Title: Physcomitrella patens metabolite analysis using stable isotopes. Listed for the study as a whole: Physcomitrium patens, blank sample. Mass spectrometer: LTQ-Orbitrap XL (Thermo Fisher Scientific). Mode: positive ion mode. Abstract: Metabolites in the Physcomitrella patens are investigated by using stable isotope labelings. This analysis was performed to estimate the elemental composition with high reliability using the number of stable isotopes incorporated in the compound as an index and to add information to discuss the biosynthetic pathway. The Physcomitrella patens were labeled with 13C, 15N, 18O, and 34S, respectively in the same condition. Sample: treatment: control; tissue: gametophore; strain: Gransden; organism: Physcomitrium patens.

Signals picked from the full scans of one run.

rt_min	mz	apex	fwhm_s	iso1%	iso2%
45.70	316.284	5.7e4	17	19	-
45.70	804.537	2.2e4	28	40	-
45.75	729.420	7.2e4	14	48	11
45.84	488.358	2.3e4	14	29	-
45.89	235.169	2.1e4	14	-	-
45.98	745.415	7.3e4	14	40	-
45.98	780.452	3.5e4	14	35	-
45.98	662.438	2.0e4	34	-	-
45.98	474.378	1.6e4	17	23	-
45.98	603.352	1.6e4	20	32	-
46.03	296.258	2.7e4	14	-	-
46.08	705.420	7.4e4	14	38	10
46.08	656.400	3.4e4	45	42	-
46.08	893.488	2.5e4	14	68	-
46.08	570.436	2.3e4	34	43	-
46.08	556.420	1.7e4	37	30	-
46.08	850.544	1.7e4	239	48	-
46.22	729.420	8.0e4	14	51	-
46.22	764.457	7.0e4	11	41	8
46.22	567.368	1.7e4	14	29	-
46.27	327.232	2.7e4	14	21	-
46.31	658.416	5.2e4	17	36	6
46.36	721.415	5.9e4	14	41	10
46.36	910.515	4.0e4	14	51	-
46.36	756.452	2.4e4	14	44	-
46.41	780.452	7.1e4	14	43	11
46.41	745.415	5.2e4	14	46	-
46.46	886.516	1.1e5	11	44	10
46.46	869.489	6.2e4	11	42	17
46.46	851.478	2.7e4	17	39	-
46.46	707.436	2.4e4	11	34	-
46.50	632.400	1.7e4	25	34	-
46.65	297.082	4.2e4	22	-	-
46.69	461.330	1.9e4	381	20	-
46.78	851.478	2.2e4	13	-	-
46.82	722.460	3.2e4	24	42	-
46.86	536.264	2.8e4	13	30	-
46.86	522.249	1.6e4	13	-	-
46.96	738.515	1.8e4	45	44	-
47.00	666.603	2.0e4	239	-	-
